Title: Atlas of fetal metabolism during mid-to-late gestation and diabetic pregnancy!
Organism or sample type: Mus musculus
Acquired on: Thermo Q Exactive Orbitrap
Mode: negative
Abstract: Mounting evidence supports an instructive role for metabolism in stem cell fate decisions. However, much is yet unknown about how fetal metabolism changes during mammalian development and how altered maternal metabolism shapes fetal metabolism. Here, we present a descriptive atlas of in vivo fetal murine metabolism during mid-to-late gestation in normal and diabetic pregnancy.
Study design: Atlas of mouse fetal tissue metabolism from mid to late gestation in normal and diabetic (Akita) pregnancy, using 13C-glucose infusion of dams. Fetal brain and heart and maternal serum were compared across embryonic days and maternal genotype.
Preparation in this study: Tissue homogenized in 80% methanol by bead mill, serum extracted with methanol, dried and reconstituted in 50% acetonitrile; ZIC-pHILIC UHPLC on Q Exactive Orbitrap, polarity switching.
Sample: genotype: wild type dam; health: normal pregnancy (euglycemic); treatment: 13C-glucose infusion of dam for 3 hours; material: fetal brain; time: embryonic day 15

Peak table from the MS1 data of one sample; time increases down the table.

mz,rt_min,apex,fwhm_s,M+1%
100.9842,0.66,3.5e5,44,-
885.5473,1.40,1.2e6,15,50
834.5272,1.40,1.1e6,15,51
883.5315,1.40,8.3e5,15,53
747.5159,1.40,5.7e5,21,68
810.5278,1.40,4.6e5,15,44
857.5165,1.40,3.4e5,18,59
882.5264,1.40,3.0e5,15,-
772.5268,1.40,2.6e5,24,49
762.5068,1.45,5.2e5,18,46
746.5110,1.45,4.7e5,21,-
485.3181,1.45,4.0e5,15,-
892.5687,1.45,2.6e5,30,56
722.5114,1.45,2.4e5,33,54
485.2809,1.49,7.2e7,21,32
547.2813,1.49,2.5e7,21,34
325.1833,1.49,3.8e6,24,20
842.5530,1.49,1.9e6,36,51
339.1988,1.49,1.2e6,24,21
868.5683,1.49,8.9e5,33,55
866.5529,1.49,8.0e5,33,52
697.2897,1.49,6.6e5,21,40
840.5375,1.49,5.3e5,30,59
653.2996,1.49,4.0e5,27,36
255.3390,1.49,3.8e5,26,20
470.2558,1.49,2.9e5,18,20
255.2734,1.49,2.7e5,21,25
227.2904,1.49,2.6e5,8,-
283.3886,1.49,2.5e5,11,20
255.2322,1.54,5.9e7,24,17
283.2635,1.54,3.7e7,26,20
792.5377,1.54,5.8e6,32,46
311.1679,1.54,3.8e6,21,18
820.5688,1.54,3.5e6,35,47
281.2479,1.54,2.8e6,24,19
327.2320,1.54,2.0e6,21,22
303.2321,1.54,1.3e6,24,28
447.1331,1.54,1.1e6,18,26
764.5053,1.54,1.1e6,27,46
766.5207,1.54,1.1e6,35,41
